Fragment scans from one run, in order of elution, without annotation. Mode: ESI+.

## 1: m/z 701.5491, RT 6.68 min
-----
266.2839 [4]
267.2879 [4]
279.2679 [3]
280.2717 [4]
337.2740 [75]
338.2767 [100]
364.2609 [43]
365.2644 [38]
460.2799 [4]
461.2845 [8]
542.5013 [2]
559.5105 [4]
560.5090 [41]
683.5145 [5]
-----

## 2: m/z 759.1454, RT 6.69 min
-----
124.9990 [3]
184.0730 [100]
185.0766 [11]
756.1486 [2]
-----

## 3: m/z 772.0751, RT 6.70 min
-----
124.9987 [3]
184.0727 [100]
185.0760 [11]
504.3428 [2]
578.5245 [2]
599.5019 [6]
600.5023 [4]
723.4872 [7]
724.4930 [6]
760.5818 [49]
761.5865 [40]
772.0727 [14]
-----

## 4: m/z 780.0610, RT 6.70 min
-----
184.0728 [33]
478.3239 [5]
479.3305 [2]
491.8045 [1]
504.3441 [8]
505.3468 [3]
577.5192 [3]
578.5222 [3]
596.5322 [1]
639.5367 [4]
651.4276 [1]
651.9415 [4]
760.5771 [4]
780.0552 [100]
-----

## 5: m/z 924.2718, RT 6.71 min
-----
221.0832 [1]
223.0640 [2]
266.9966 [3]
281.0514 [5]
341.0179 [9]
355.0696 [27]
371.1006 [23]
429.0851 [21]
445.1184 [15]
503.1088 [3]
519.1368 [2]
837.6003 [1]
889.2291 [12]
924.2667 [100]
-----

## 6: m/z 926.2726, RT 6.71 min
-----
281.0523 [4]
355.0687 [14]
356.0727 [7]
357.0674 [7]
371.1015 [9]
372.0982 [5]
373.0984 [6]
429.0876 [7]
430.0865 [4]
431.0867 [7]
445.1196 [6]
447.1153 [6]
891.2219 [11]
926.2619 [100]
-----

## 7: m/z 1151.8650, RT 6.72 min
-----
184.0728 [7]
599.4979 [6]
723.4588 [2]
760.5835 [79]
761.5866 [51]
781.5646 [4]
782.5651 [100]
783.5677 [46]
784.5547 [4]
784.5801 [3]
1151.8619 [68]
-----

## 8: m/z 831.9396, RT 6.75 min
-----
184.0728 [100]
185.0736 [12]
648.5732 [26]
649.5163 [27]
772.5267 [6]
772.5469 [18]
772.5819 [10]
773.5165 [21]
773.5823 [7]
798.6187 [13]
810.6003 [61]
811.5764 [12]
811.6054 [52]
812.6066 [34]
-----

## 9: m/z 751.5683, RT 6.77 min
-----
203.1803 [5]
292.3000 [4]
361.2740 [88]
362.2769 [100]
387.2880 [6]
388.2914 [7]
390.2753 [68]
391.2800 [56]
484.2843 [7]
485.2861 [9]
609.5251 [5]
610.5262 [73]
733.5354 [9]
749.1489 [4]
-----

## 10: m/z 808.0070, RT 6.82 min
-----
184.0730 [50]
185.0774 [5]
625.5075 [2]
749.5058 [4]
749.5246 [3]
786.6029 [66]
787.6021 [100]
788.6101 [35]
-----

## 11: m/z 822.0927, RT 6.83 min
-----
184.0720 [100]
185.0764 [12]
627.5238 [4]
649.5107 [11]
650.5202 [8]
773.5665 [3]
774.5246 [8]
786.6047 [5]
787.6066 [24]
790.6237 [9]
808.5767 [11]
810.5994 [45]
811.5953 [53]
822.0881 [22]
-----

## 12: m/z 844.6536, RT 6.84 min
-----
184.0727 [14]
786.5989 [100]
-----

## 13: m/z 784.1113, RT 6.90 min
-----
125.0001 [3]
184.0733 [100]
185.0775 [9]
782.5710 [4]
-----

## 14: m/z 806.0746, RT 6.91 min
-----
184.0723 [8]
502.3287 [10]
503.3235 [3]
506.3611 [8]
507.3579 [4]
603.5373 [4]
663.4328 [3]
663.9422 [4]
765.4515 [3]
786.5994 [4]
787.5848 [2]
787.6183 [2]
788.6016 [1]
806.0754 [100]
-----

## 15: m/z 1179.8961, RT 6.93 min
-----
184.0748 [14]
782.5675 [5]
784.5721 [2]
786.5476 [3]
786.6011 [100]
787.6030 [64]
788.5963 [8]
789.6152 [3]
794.5786 [4]
808.5933 [7]
809.5894 [7]
810.6127 [4]
-----

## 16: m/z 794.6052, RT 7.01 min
-----
184.0731 [16]
653.5490 [31]
794.5980 [100]
-----

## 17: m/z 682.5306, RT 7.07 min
-----
215.1786 [3]
225.1636 [4]
264.2692 [6]
265.1989 [2]
269.2217 [3]
293.2240 [4]
311.2402 [8]
337.2721 [71]
361.2733 [6]
385.2717 [13]
647.4913 [7]
647.5125 [3]
665.5074 [26]
682.5389 [100]
-----

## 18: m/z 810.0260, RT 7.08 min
-----
124.9999 [3]
146.9819 [3]
184.0718 [100]
626.5148 [14]
627.5248 [3]
750.4762 [3]
750.5016 [4]
750.5262 [12]
791.6367 [4]
-----

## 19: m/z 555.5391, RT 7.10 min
-----
253.2691 [3]
264.2671 [12]
265.2707 [30]
266.2748 [20]
267.2785 [8]
283.2815 [3]
519.5231 [10]
535.5312 [6]
537.5339 [100]
-----

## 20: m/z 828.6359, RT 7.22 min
-----
184.0730 [14]
185.0773 [2]
385.2717 [3]
444.3283 [2]
666.6372 [1]
687.5495 [2]
729.5626 [3]
768.5029 [1]
769.4861 [4]
770.6012 [42]
797.6313 [1]
828.6371 [100]
-----

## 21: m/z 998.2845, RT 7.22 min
-----
267.0045 [1]
281.0546 [5]
297.0826 [1]
341.0155 [6]
355.0693 [17]
371.1000 [16]
429.0861 [12]
445.1189 [14]
503.1046 [9]
519.1189 [1]
593.1537 [2]
963.2433 [6]
963.2798 [2]
998.2881 [100]
-----

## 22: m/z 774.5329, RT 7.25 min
-----
184.0731 [100]
185.0760 [13]
186.0768 [7]
579.5334 [9]
633.5255 [9]
731.4993 [24]
774.5366 [74]
-----

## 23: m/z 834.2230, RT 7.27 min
-----
223.0635 [3]
266.9988 [5]
281.0516 [8]
297.0819 [2]
341.0175 [9]
355.0697 [30]
371.1012 [31]
429.0877 [15]
445.1201 [19]
650.5864 [10]
651.5835 [6]
774.5739 [11]
775.5828 [9]
834.2181 [100]
-----

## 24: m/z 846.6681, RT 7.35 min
-----
184.0735 [13]
788.6156 [100]
-----

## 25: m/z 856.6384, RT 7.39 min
-----
184.0734 [13]
796.6373 [3]
797.5099 [1]
798.6311 [38]
856.6425 [100]
-----

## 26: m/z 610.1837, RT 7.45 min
-----
73.0481 [1]
147.0657 [2]
221.0833 [10]
266.9983 [11]
281.0505 [12]
326.9620 [2]
355.0695 [55]
371.1003 [2]
400.9817 [7]
415.0365 [5]
489.0537 [2]
577.1215 [3]
610.1812 [100]
-----

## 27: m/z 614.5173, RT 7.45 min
-----
100.1134 [24]
268.9953 [4]
270.9932 [4]
281.0165 [3]
282.0516 [3]
283.0481 [4]
356.0719 [5]
357.0637 [8]
358.0718 [5]
359.0669 [5]
579.3687 [3]
597.3869 [3]
597.4546 [3]
614.5133 [100]
-----

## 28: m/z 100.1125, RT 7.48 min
-----
53.0419 [5]
55.0578 [100]
83.0875 [75]
100.1139 [65]
-----

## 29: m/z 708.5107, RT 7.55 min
-----
439.2026 [6]
495.2660 [26]
551.3278 [35]
607.3908 [52]
663.4530 [100]
708.5094 [97]
-----

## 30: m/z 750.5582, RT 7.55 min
-----
88.1133 [23]
184.0731 [1]
495.2655 [3]
551.3278 [4]
607.3911 [7]
663.4532 [16]
748.1541 [2]
750.5504 [100]
-----

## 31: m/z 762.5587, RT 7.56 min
-----
83.0868 [1]
100.1129 [12]
184.0728 [5]
439.2017 [1]
495.2664 [6]
551.3276 [10]
607.3893 [17]
663.4519 [37]
760.1186 [3]
762.5564 [100]
-----

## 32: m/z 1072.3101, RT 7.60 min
-----
221.0835 [1]
266.9983 [1]
281.0506 [4]
297.0818 [1]
341.0186 [4]
355.0695 [16]
371.1010 [16]
429.0872 [11]
445.1183 [12]
503.1070 [5]
519.1370 [2]
577.1257 [2]
1037.2672 [13]
1072.3066 [100]
-----

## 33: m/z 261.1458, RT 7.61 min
-----
54.9901 [2]
98.9752 [100]
99.9815 [66]
140.0005 [33]
141.0046 [26]
158.9948 [31]
159.0369 [64]
160.0014 [8]
160.0359 [57]
201.0565 [13]
201.0979 [13]
219.0805 [14]
244.1128 [20]
-----

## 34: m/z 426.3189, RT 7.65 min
-----
93.0680 [2]
100.1128 [1]
118.9185 [1]
162.9469 [13]
184.0736 [3]
222.0172 [3]
264.2721 [9]
285.1938 [1]
307.2019 [2]
404.3140 [2]
417.3156 [14]
426.3175 [100]
-----

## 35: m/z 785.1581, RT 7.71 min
-----
184.0729 [100]
185.0795 [8]
599.4939 [4]
734.5911 [3]
750.5947 [12]
759.5828 [2]
760.5607 [7]
760.5851 [11]
767.6570 [3]
776.5960 [3]
780.5145 [3]
781.5676 [11]
782.5327 [2]
782.5596 [12]
-----

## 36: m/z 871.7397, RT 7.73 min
-----
184.0731 [16]
813.6822 [100]
871.7350 [16]
-----

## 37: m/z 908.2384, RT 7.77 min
-----
223.0640 [2]
266.9996 [2]
281.0507 [6]
297.0835 [2]
341.0179 [7]
355.0699 [20]
371.1012 [22]
429.0889 [11]
445.1200 [15]
503.1068 [2]
519.1376 [2]
521.1194 [1]
850.6685 [8]
908.2385 [100]
-----

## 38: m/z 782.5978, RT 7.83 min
-----
184.0730 [86]
337.2723 [33]
421.3242 [5]
446.3372 [26]
460.2811 [4]
599.5023 [7]
641.5836 [100]
723.4880 [6]
-----

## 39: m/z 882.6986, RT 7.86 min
-----
184.0734 [9]
464.3352 [3]
824.6508 [100]
852.6292 [3]
882.6932 [27]
-----

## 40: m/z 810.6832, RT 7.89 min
-----
184.0725 [38]
264.2670 [19]
282.2790 [3]
612.6083 [11]
614.6229 [3]
627.5438 [3]
627.5886 [8]
630.6157 [48]
648.6330 [7]
669.6151 [3]
751.5795 [21]
792.6686 [100]
-----

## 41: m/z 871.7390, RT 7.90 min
-----
184.0727 [15]
811.6559 [3]
813.6808 [100]
871.7327 [16]
-----

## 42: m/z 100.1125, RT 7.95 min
-----
53.0416 [4]
55.0577 [100]
83.0877 [76]
100.1140 [68]
-----

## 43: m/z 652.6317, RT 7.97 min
-----
59.0648 [12]
337.2837 [5]
355.2865 [25]
379.2846 [11]
407.3158 [8]
435.3483 [13]
519.4347 [3]
547.4732 [3]
553.5698 [3]
575.5033 [9]
576.5859 [3]
617.5624 [4]
634.6159 [5]
652.6306 [100]
-----

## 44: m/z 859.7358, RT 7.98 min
-----
184.0721 [15]
801.6834 [100]
859.7264 [27]
-----

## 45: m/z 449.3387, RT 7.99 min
-----
59.0630 [69]
350.3396 [21]
366.1705 [8]
419.3138 [7]
419.3355 [9]
420.3210 [21]
449.3367 [100]
-----

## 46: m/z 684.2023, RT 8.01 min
-----
147.0658 [2]
207.0318 [3]
221.0842 [7]
266.9993 [3]
281.0519 [4]
295.1038 [2]
324.9861 [1]
341.0186 [23]
355.0699 [15]
400.9847 [3]
429.0889 [36]
475.0005 [1]
489.0557 [1]
684.2015 [100]
-----

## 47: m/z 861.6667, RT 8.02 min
-----
184.0728 [6]
185.0776 [2]
678.5959 [2]
678.6150 [5]
760.5728 [4]
762.6040 [2]
764.6010 [4]
802.1132 [3]
802.6016 [9]
802.6764 [3]
803.6868 [26]
823.6600 [10]
831.6373 [2]
861.6634 [100]
-----

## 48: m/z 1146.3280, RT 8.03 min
-----
281.0501 [2]
341.0223 [1]
355.0704 [11]
371.1018 [10]
429.0869 [10]
445.1177 [11]
503.1049 [4]
519.1460 [2]
651.1406 [1]
741.1937 [1]
823.6558 [1]
1111.2734 [4]
1111.3064 [3]
1146.3203 [100]
-----

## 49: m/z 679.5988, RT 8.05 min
-----
59.0632 [100]
262.2532 [5]
369.3479 [4]
379.2870 [4]
380.2886 [4]
381.2983 [5]
382.2980 [5]
561.5764 [4]
579.5799 [4]
580.5910 [22]
602.5237 [6]
602.5906 [9]
603.5826 [10]
621.6101 [4]
-----

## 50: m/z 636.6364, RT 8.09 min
-----
59.0634 [5]
250.2519 [4]
252.2695 [4]
264.2690 [33]
282.2746 [8]
337.2706 [5]
339.2935 [7]
430.3752 [3]
537.5314 [9]
600.6100 [13]
601.5177 [10]
618.6180 [100]
619.5399 [3]
636.6276 [71]
-----

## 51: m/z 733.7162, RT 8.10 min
-----
88.1133 [17]
184.0718 [17]
264.2649 [12]
313.2728 [10]
314.2704 [6]
421.3249 [9]
429.3677 [6]
610.5838 [9]
616.6026 [30]
628.5612 [6]
628.6011 [53]
634.6061 [8]
646.6118 [29]
733.7167 [100]
-----

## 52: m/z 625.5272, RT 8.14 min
-----
59.0613 [12]
59.0745 [2]
88.1154 [2]
222.0840 [2]
257.1221 [4]
590.5172 [2]
607.6207 [4]
625.5291 [100]
-----

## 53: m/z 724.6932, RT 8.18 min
-----
59.0607 [2]
59.0666 [2]
361.2703 [31]
361.3142 [5]
364.2552 [5]
369.3614 [5]
371.3633 [5]
583.5136 [3]
608.3912 [30]
664.4365 [4]
664.4637 [7]
707.5058 [7]
707.5508 [7]
724.6892 [100]
-----

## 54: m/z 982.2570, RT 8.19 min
-----
223.0637 [1]
266.9977 [2]
281.0511 [5]
297.0811 [2]
299.0633 [1]
341.0187 [5]
355.0687 [16]
371.1001 [18]
429.0868 [9]
445.1187 [10]
503.1076 [2]
519.1304 [2]
521.1215 [1]
982.2560 [100]
-----

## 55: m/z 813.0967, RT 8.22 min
-----
184.0728 [100]
264.2686 [16]
278.2869 [17]
614.6221 [8]
632.6270 [39]
655.6296 [6]
778.6102 [17]
778.6516 [9]
787.6016 [16]
788.6223 [29]
788.6813 [13]
794.6720 [33]
794.6973 [32]
810.6005 [22]
-----

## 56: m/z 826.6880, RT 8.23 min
-----
184.0729 [30]
654.6196 [12]
768.5934 [3]
778.6046 [29]
797.1467 [2]
815.6969 [100]
816.6992 [3]
-----

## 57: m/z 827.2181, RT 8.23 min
-----
184.0721 [35]
185.0740 [2]
632.6275 [2]
654.6117 [12]
655.6183 [11]
778.6061 [28]
779.6067 [21]
815.7014 [97]
816.7034 [100]
-----

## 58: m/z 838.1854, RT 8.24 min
-----
614.6195 [2]
654.6144 [65]
655.6185 [11]
778.6071 [100]
779.6087 [35]
838.1794 [26]
-----

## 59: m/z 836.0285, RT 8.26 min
-----
361.2750 [52]
362.2750 [45]
474.3690 [37]
475.3703 [42]
614.6218 [38]
615.6223 [40]
632.6362 [36]
633.6345 [39]
652.5955 [70]
694.6191 [53]
776.5925 [100]
778.6074 [33]
806.1341 [45]
806.6445 [27]
-----

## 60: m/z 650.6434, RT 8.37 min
-----
264.2684 [20]
265.2715 [12]
266.2767 [6]
282.2788 [3]
284.2933 [2]
614.6181 [9]
632.6251 [100]
650.6385 [52]
-----

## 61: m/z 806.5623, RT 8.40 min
-----
100.1129 [2]
184.0724 [10]
330.2851 [1]
430.3296 [3]
509.4129 [1]
623.4794 [1]
623.5033 [2]
645.5380 [1]
746.5219 [1]
746.5909 [11]
747.4830 [4]
771.6400 [1]
789.5338 [1]
806.5657 [100]
-----

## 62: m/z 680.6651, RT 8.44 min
-----
59.0629 [15]
369.3514 [4]
381.3028 [3]
383.3136 [10]
407.3138 [10]
495.2619 [2]
547.4672 [3]
551.3235 [2]
575.5029 [12]
581.6033 [3]
604.5977 [4]
607.3970 [3]
663.4531 [12]
680.6624 [100]
-----

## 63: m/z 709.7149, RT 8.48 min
-----
59.0639 [3]
88.1134 [20]
236.2360 [6]
492.3960 [2]
592.5931 [2]
604.6052 [47]
607.6152 [2]
610.6185 [2]
618.5991 [2]
622.6048 [14]
622.6239 [8]
664.4520 [2]
664.6245 [2]
709.7096 [100]
-----

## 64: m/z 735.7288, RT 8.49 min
-----
59.0635 [2]
88.1135 [20]
184.0732 [1]
262.2521 [7]
264.2683 [3]
278.2829 [2]
282.2799 [2]
339.2938 [1]
612.6037 [3]
618.6220 [9]
630.6176 [50]
636.6239 [9]
648.6268 [18]
735.7280 [100]
-----

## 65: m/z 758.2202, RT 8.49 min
-----
147.0649 [3]
207.0314 [3]
221.0835 [6]
266.9987 [1]
281.0505 [26]
295.1031 [2]
326.9638 [2]
341.0168 [13]
355.0695 [9]
415.0354 [9]
429.0881 [15]
503.1058 [21]
741.1898 [1]
758.2182 [100]
-----

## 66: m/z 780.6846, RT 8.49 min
-----
83.0872 [1]
100.1131 [10]
184.0731 [1]
369.3520 [1]
481.3599 [1]
597.4840 [1]
720.5750 [1]
721.4726 [2]
745.6263 [1]
780.6829 [100]
-----

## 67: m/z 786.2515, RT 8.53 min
-----
125.0017 [2]
184.0732 [39]
185.0737 [2]
786.2504 [100]
-----

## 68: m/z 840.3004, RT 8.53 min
-----
83.0841 [2]
100.1114 [11]
184.0760 [3]
678.6917 [6]
780.5848 [5]
782.5459 [5]
840.2941 [100]
-----

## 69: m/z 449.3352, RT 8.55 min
-----
59.0630 [50]
84.0792 [7]
196.1414 [3]
241.0524 [2]
285.0629 [3]
350.3372 [3]
449.3413 [100]
-----

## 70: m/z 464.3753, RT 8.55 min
-----
74.0978 [100]
88.0738 [4]
162.9413 [25]
169.0897 [6]
207.0357 [6]
341.0225 [5]
343.0126 [44]
404.2211 [9]
419.3230 [4]
425.3372 [10]
431.0947 [15]
434.3272 [32]
434.3407 [12]
447.1113 [9]
-----

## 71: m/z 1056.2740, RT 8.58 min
-----
223.0627 [1]
266.9984 [2]
281.0500 [3]
297.0820 [1]
341.0156 [3]
355.0701 [13]
371.1008 [16]
429.0889 [7]
445.1175 [11]
503.1053 [2]
519.1321 [2]
593.1537 [1]
1056.2744 [100]
-----

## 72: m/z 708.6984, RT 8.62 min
-----
264.2629 [6]
385.3493 [5]
386.3465 [11]
410.3288 [5]
495.2670 [12]
549.4813 [9]
631.5230 [8]
645.6376 [13]
663.4385 [7]
663.4631 [10]
663.6522 [5]
673.5605 [8]
691.6660 [7]
708.6942 [100]
-----

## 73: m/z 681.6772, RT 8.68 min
-----
264.2663 [21]
293.2053 [13]
294.2162 [17]
312.2227 [14]
369.3496 [82]
370.3541 [94]
371.3565 [56]
496.2690 [18]
608.3922 [41]
618.6176 [100]
636.6285 [31]
646.5846 [15]
664.4532 [100]
664.5684 [21]
-----

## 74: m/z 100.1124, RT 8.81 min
-----
53.0418 [4]
55.0577 [100]
83.0873 [77]
100.1136 [69]
-----

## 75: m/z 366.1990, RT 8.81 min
-----
84.0806 [3]
88.1129 [35]
127.0872 [3]
181.0623 [3]
181.0742 [2]
201.0484 [12]
223.1058 [7]
267.1833 [2]
279.0931 [100]
281.1906 [2]
282.1843 [8]
283.1377 [3]
324.1892 [4]
366.2003 [38]
-----

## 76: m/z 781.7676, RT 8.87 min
-----
132.1378 [100]
184.0713 [9]
476.3163 [6]
598.4839 [12]
632.6287 [8]
664.6570 [6]
682.6699 [13]
722.4746 [25]
722.5453 [10]
728.6032 [6]
746.6243 [27]
763.6075 [5]
764.6404 [10]
781.7699 [71]
-----

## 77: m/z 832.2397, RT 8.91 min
-----
147.0653 [2]
207.0320 [2]
221.0841 [8]
266.9980 [2]
281.0509 [15]
295.1029 [2]
341.0176 [5]
355.0693 [40]
415.0362 [6]
429.0882 [9]
503.1061 [9]
577.1244 [4]
815.2076 [3]
832.2357 [100]
-----

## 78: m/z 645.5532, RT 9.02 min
-----
98.9857 [4]
147.1155 [4]
161.1338 [6]
183.2093 [4]
243.2099 [4]
277.2181 [8]
281.1901 [6]
367.3257 [8]
367.3423 [6]
369.3509 [100]
459.2733 [5]
460.2933 [4]
463.3942 [6]
627.6276 [6]
-----

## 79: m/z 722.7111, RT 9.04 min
-----
59.0628 [10]
369.3511 [2]
423.3460 [2]
425.3603 [7]
449.3617 [5]
463.3785 [2]
561.4853 [1]
575.5018 [5]
605.6360 [2]
607.5654 [2]
622.6440 [2]
623.6530 [12]
646.6431 [3]
722.7108 [100]
-----

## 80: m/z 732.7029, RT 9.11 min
-----
88.1127 [12]
184.0724 [8]
281.1875 [1]
337.2739 [1]
369.3463 [1]
370.3597 [2]
371.3619 [1]
435.3828 [2]
645.6049 [1]
674.6420 [1]
697.6077 [4]
715.6364 [1]
715.6609 [1]
732.6965 [100]
-----

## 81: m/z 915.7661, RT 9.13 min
-----
575.5035 [3]
576.5047 [5]
590.4840 [2]
598.4908 [2]
600.5146 [2]
613.4778 [2]
614.4847 [3]
616.4999 [2]
828.5956 [3]
855.5808 [2]
870.7215 [7]
880.7438 [23]
898.7552 [2]
915.7703 [100]
-----

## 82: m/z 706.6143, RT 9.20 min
-----
184.0716 [10]
273.2559 [4]
367.3341 [53]
369.3503 [100]
385.3447 [5]
629.5388 [9]
641.6207 [4]
671.5700 [24]
671.6133 [5]
688.5944 [4]
688.6802 [8]
689.5870 [5]
689.6776 [6]
706.6068 [63]
-----

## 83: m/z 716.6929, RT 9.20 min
-----
59.0635 [21]
429.3777 [1]
601.5082 [1]
609.2577 [1]
698.5896 [1]
716.6890 [100]
-----

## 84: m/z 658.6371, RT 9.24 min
-----
360.3530 [16]
369.3500 [4]
640.6286 [100]
658.6469 [55]
-----

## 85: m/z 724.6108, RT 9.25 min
-----
88.1131 [23]
425.3625 [42]
439.3786 [38]
451.3789 [19]
453.3941 [25]
465.3966 [39]
479.4154 [31]
481.4289 [16]
493.4261 [14]
507.4406 [100]
521.4597 [26]
535.4693 [30]
549.4850 [16]
637.6691 [51]
-----

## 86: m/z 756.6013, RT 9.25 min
-----
100.1118 [2]
184.0746 [5]
337.2434 [8]
369.3524 [2]
416.3153 [1]
641.5875 [1]
696.5895 [17]
754.1653 [1]
756.5945 [100]
-----

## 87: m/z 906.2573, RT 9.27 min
-----
207.0321 [2]
221.0846 [5]
266.9993 [1]
281.0520 [6]
295.1034 [2]
341.0187 [8]
355.0707 [18]
400.9852 [1]
415.0378 [2]
429.0895 [26]
489.0574 [1]
503.1060 [3]
889.2324 [2]
906.2581 [100]
-----

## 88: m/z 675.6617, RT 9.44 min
-----
360.3503 [14]
640.6271 [100]
675.6642 [14]
-----

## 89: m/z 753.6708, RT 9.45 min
-----
59.0629 [4]
88.1107 [2]
191.1148 [2]
390.3201 [1]
481.4221 [2]
535.4495 [1]
547.4974 [1]
552.5123 [1]
612.5378 [1]
638.5552 [1]
694.5303 [3]
736.6275 [1]
736.7271 [1]
753.6622 [100]
-----

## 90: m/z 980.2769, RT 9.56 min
-----
147.0651 [1]
207.0315 [2]
221.0838 [6]
266.9988 [1]
281.0507 [12]
295.1025 [2]
341.0172 [6]
355.0692 [13]
369.1211 [2]
415.0353 [3]
429.0874 [19]
503.1055 [16]
963.2485 [3]
980.2725 [100]
-----

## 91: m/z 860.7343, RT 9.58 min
-----
88.0769 [4]
88.1139 [9]
547.4702 [5]
549.4868 [13]
561.4479 [1]
563.4619 [1]
573.4860 [6]
575.5015 [13]
587.4708 [1]
589.4843 [1]
601.5154 [17]
603.5349 [3]
843.7013 [5]
860.7431 [100]
-----

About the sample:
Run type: pooled QC
Method: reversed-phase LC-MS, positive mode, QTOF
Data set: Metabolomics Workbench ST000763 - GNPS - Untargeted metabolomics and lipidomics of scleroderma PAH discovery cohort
